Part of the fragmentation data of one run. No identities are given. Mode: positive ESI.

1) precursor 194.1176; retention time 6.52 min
83.0172 76
130.9986 41
135.0014 59
135.0211 73
135.0469 121
153.9748 80
165.0042 45
170.9467 118
172.9751 90
177.1007 83
190.0503 104
194.1151 999

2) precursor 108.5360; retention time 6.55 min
87.0039 999
89.0129 530
90.9038 714
99.0168 428
105.0136 591

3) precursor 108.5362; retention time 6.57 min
87.0033 737
93.0186 375
95.0214 312
96.0097 999
104.0191 337
107.0191 300

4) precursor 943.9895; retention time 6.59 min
77.0216 77
102.0552 86
129.0781 89
231.1210 77
237.1377 77
270.0247 86
373.0574 77
416.8758 83
426.9525 77
484.5262 95
509.8949 86
776.4324 105
894.7470 101
943.9963 999

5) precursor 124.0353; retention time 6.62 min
80.0489 313
102.9676 343
113.0334 775
114.9657 328
124.0331 999

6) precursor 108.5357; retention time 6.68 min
86.0066 329
87.0037 999
95.0101 472
96.0115 977

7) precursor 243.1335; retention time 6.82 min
85.1013 120
118.9210 98
136.9311 102
163.0585 146
198.9029 164
207.1396 138
221.9818 107
227.1687 84
243.1346 999

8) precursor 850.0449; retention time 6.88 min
84.0472 48
187.9500 53
248.9122 110
319.9313 57
335.9423 54
543.9673 92
640.8423 50
675.9828 241
695.9936 53
736.9689 51
807.8982 63
807.9980 999
809.0056 297
850.0472 565

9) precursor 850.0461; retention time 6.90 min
175.9888 60
212.9158 39
236.9559 39
319.9364 79
340.9380 43
431.9599 49
521.9710 36
583.9715 50
655.9600 53
675.9869 110
693.9957 41
808.0015 999
809.0038 204
850.0476 525

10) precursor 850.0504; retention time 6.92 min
256.9665 40
319.9400 49
475.0061 37
523.9538 59
635.9767 38
655.9803 74
675.9819 116
676.9852 86
695.9943 82
807.8523 39
808.0034 999
808.9988 122
809.0421 53
850.0514 459

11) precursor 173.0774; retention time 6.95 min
84.9620 98
117.9988 113
122.0202 120
130.9302 79
132.0005 105
135.0095 71
148.9784 68
149.0626 131
149.9398 98
150.0125 909
150.8964 90
156.0038 120
169.9507 68
173.0783 999

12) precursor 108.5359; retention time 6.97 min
87.0044 90
97.0101 104
97.5133 372
98.5125 999
105.5353 64

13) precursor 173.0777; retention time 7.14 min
78.9968 97
122.0154 80
130.9325 59
131.9293 187
132.0020 131
132.8861 69
133.9217 76
149.9350 256
150.0129 453
150.9917 83
151.0195 97
167.9511 135
169.9446 86
173.0772 999

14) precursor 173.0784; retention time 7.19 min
125.9649 83
131.9271 116
132.0002 103
146.9929 128
148.9787 103
149.9364 145
150.0122 681
151.9356 227
154.9669 66
157.0054 140
162.0097 74
173.0786 999

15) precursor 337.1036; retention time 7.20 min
202.9576 84
208.9455 84
218.9348 88
221.0359 88
222.2366 119
226.9707 105
256.9591 102
293.0538 105
297.0599 84
313.2047 119
326.0929 95
326.9077 88
331.2135 126
337.1063 999

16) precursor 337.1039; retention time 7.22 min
76.9311 143
98.9746 96
171.0328 100
196.9407 148
203.0022 110
221.1126 115
269.9324 91
277.1058 129
280.9550 139
294.1604 96
311.1995 143
330.0415 105
332.2143 105
337.1054 999

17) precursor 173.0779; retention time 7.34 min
102.9662 81
115.9355 66
118.0683 93
130.0346 85
131.9166 93
132.0022 231
149.9432 127
150.0166 285
151.9098 81
153.0634 112
161.0790 100
169.0002 73
170.0097 93
173.0753 999

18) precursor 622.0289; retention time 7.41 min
204.9742 46
289.9399 43
315.9009 34
329.9602 37
338.1096 42
393.9715 51
413.9978 36
515.4221 44
536.9753 35
540.0054 53
555.9624 42
573.3621 75
619.3646 142
622.0268 999

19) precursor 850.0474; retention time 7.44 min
237.9443 35
239.9648 35
248.9171 55
411.9476 35
451.9473 36
523.9570 35
543.9665 35
583.9672 38
675.9861 114
676.9752 33
693.9825 33
808.0020 999
809.0027 236
850.0488 730

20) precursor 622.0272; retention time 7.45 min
248.9831 64
252.9340 56
260.8926 44
266.9274 55
311.9429 50
351.9521 55
417.0081 65
451.1130 45
499.3088 70
540.0073 105
553.0242 46
554.9373 48
619.3749 90
622.0269 999

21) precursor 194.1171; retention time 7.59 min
98.9969 102
135.0433 319
149.0139 164
150.9710 85
165.0041 108
166.0150 99
168.9823 135
170.9866 131
172.9924 131
177.0121 128
177.1469 85
178.8992 89
188.9872 99
194.1208 999

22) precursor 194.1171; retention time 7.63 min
118.9430 78
131.9500 178
135.0424 195
149.0130 82
151.0019 100
153.0306 96
164.9789 64
170.9755 103
172.0262 85
172.9759 68
179.9849 114
184.0760 82
194.1206 999

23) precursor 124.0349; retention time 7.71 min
123.0139 99
123.0327 74
123.0557 999
124.0166 85
124.0574 159
124.0842 120

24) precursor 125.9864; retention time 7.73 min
84.9596 999
85.9452 81
97.9921 95
102.9696 266
110.9410 77
113.0267 105
115.0291 109
115.9631 154
116.9637 98
124.0359 217
125.9857 158

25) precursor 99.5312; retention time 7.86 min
87.0044 999
88.0204 877
91.0279 734
92.9509 408
97.0173 897
97.0282 856

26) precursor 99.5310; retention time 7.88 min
79.0162 379
88.0052 545
88.0225 772
96.0107 288
97.0099 999
97.0292 741

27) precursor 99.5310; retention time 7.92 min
79.0187 699
87.0046 599
88.0058 679
88.0248 959
90.9484 999
96.0128 380
97.0089 979

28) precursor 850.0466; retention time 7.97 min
186.9987 46
254.9667 43
293.0616 43
359.9440 54
451.9628 82
454.2456 47
563.9646 46
663.1880 59
666.2708 45
675.9786 102
772.9946 47
808.0037 999
809.0136 208
850.0474 454

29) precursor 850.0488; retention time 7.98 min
391.2484 44
543.9667 70
563.9640 41
655.9750 40
675.9892 93
676.9714 72
763.0065 35
765.9915 32
784.9423 32
807.9988 999
808.9363 79
809.0051 195
810.0250 37
850.0464 350

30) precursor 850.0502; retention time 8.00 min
175.9889 41
317.9328 39
564.9703 33
635.9639 38
642.4396 36
655.9627 44
675.9758 100
807.8914 45
807.9995 999
809.0090 130
827.0166 34
850.0485 309

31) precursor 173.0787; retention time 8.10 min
81.0690 84
99.0007 84
110.9058 68
130.9383 144
130.9991 96
131.9276 92
132.0011 212
132.9282 92
149.9417 340
150.0148 312
167.9470 152
169.9497 76
173.0782 999

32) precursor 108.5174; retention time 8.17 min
87.0032 434
98.0125 999
107.0170 159

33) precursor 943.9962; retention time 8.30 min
347.0253 143
430.8755 160
601.7583 138
631.0574 117
740.8799 121
755.8947 138
792.9727 121
794.9317 337
853.0129 169
892.2715 190
894.2292 138
924.0715 138
942.4846 138
943.9993 999

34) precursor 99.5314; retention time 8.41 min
82.0651 140
87.0005 182
97.0090 999
97.0284 413
98.0063 479

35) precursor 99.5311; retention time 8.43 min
88.0217 526
96.0090 683
97.0112 999

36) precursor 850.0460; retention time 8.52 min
175.9855 45
245.9429 74
246.9227 31
412.8987 34
523.9461 32
543.9516 38
563.9627 51
675.9896 64
694.0005 61
695.9847 40
807.9955 999
809.0112 140
810.0009 63
850.0438 541

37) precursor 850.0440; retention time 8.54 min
165.8755 34
245.9351 58
299.9261 38
320.9181 44
543.9654 40
583.9675 60
601.2794 33
675.9821 153
807.5090 32
807.8600 46
808.0035 999
809.0038 184
810.0026 96
850.0518 456

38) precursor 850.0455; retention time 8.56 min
225.0077 44
319.9329 40
487.8266 37
523.9543 57
543.9532 34
563.9668 65
635.9890 37
675.9831 108
676.9794 49
789.0024 35
807.9996 999
809.0052 241
809.0980 59
850.0443 266

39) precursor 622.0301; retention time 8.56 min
139.9642 54
250.9119 64
265.9485 60
274.9785 60
319.0273 67
395.9688 49
449.2334 54
540.0056 149
558.0157 84
568.4429 56
576.9604 51
604.2230 57
619.4525 86
622.0248 999

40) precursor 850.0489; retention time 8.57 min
230.9226 33
245.9347 86
349.1145 39
431.9388 36
523.9496 39
543.9442 62
563.9704 36
583.9719 55
655.9747 47
758.6577 31
807.9999 999
808.9982 158
810.0214 42
850.0500 613

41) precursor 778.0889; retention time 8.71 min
108.0314 116
120.0818 112
226.0284 108
243.9364 112
246.9297 140
407.1999 112
484.7877 120
541.9666 188
551.5178 144
693.9897 999
702.7177 128
707.0049 168
736.0129 144
778.0996 476

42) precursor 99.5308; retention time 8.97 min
74.9368 308
86.9894 216
87.0041 275
88.0064 208
89.9529 175
93.9495 191
96.0092 225
97.0098 999
98.0083 716

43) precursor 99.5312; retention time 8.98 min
76.9311 184
83.0857 149
87.0041 155
88.0138 321
91.0319 309
97.0099 999
98.0163 149

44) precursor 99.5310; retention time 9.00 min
79.0190 364
87.0048 560
88.0059 607
90.9453 224
96.0049 299
97.0110 999
97.0272 271
98.0023 290

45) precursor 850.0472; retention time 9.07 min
87.0443 31
175.9888 43
543.9669 82
583.9839 35
807.8361 35
808.0009 999
808.0961 37
808.9995 215
810.0347 30
846.5770 101
850.0483 722

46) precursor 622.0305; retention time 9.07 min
123.9933 39
205.9701 44
285.9518 41
287.9410 63
289.9932 41
292.9225 41
331.9445 62
413.9838 48
455.9908 45
475.9898 52
477.9928 40
528.4686 43
539.9999 108
622.0251 999

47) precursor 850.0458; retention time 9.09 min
245.9373 73
248.9183 56
319.9343 40
543.9581 65
675.9811 75
807.9974 999
809.0019 174
809.9994 46
846.5825 66
850.0434 323

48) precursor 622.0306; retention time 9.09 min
198.2531 436
243.9383 535
268.9831 464
271.9417 451
314.8639 464
397.8096 479
407.9742 535
412.3462 464
413.9760 859
437.9356 436
455.9862 549
558.0136 718
558.2315 479
620.3637 999

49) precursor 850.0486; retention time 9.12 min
245.9372 45
324.9317 45
328.9741 51
368.9790 31
451.9496 43
563.9625 32
580.9153 34
655.9672 41
675.9743 75
805.5269 34
807.9986 999
809.0060 291
820.5518 33
850.0436 422

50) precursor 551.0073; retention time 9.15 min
117.0874 249
215.1599 143
247.9103 157
377.2319 221
422.7851 134
526.4645 147
527.9861 405
528.4866 244
529.4933 203
537.0045 999
537.4916 143
538.9512 138
538.9965 138
539.4913 235

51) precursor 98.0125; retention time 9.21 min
88.0074 999
90.5256 329
95.5109 588

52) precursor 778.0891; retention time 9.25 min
228.9702 103
347.7726 139
379.9326 103
381.4547 135
461.8432 103
473.7852 111
521.0150 103
573.3684 119
605.5071 123
693.9934 999
694.9877 139
734.8868 107
736.0275 266
778.0775 488

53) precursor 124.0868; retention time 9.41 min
123.0551 999
123.0836 52
123.9593 111
124.0349 59
124.0853 670

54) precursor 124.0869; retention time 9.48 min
84.9588 126
100.0330 83
115.9628 253
116.9703 89
124.0848 999

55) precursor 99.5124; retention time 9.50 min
74.9380 71
77.9999 135
87.0025 86
88.0098 127
88.0285 131
97.0089 999

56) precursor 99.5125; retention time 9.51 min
74.9380 74
83.0857 98
88.0054 835
88.0237 148
96.0100 129
97.0092 999
98.0084 94

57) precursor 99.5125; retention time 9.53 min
87.0042 94
88.0056 94
96.0092 84
97.0089 999
97.0300 97
98.0067 74

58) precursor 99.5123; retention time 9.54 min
87.0078 293
88.0030 566
88.0199 229
89.0035 197
90.9458 134
97.0078 999
97.0296 153
98.0055 159

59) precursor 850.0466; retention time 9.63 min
236.9570 32
245.9387 46
543.9503 76
583.9664 31
675.9955 72
694.0002 46
790.1558 33
807.8300 37
807.9292 62
808.0027 999
808.9705 56
809.0178 106
846.5853 33
850.0544 379

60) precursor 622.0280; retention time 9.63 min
168.0734 42
269.7256 42
331.9598 39
363.8368 39
380.7814 44
393.9742 39
477.9850 58
511.9879 50
540.0111 108
595.6498 38
619.1431 54
619.3588 98
620.3639 41
622.0272 999

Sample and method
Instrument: maXis
Run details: run type: blank
Project: CalTech murine model autism study
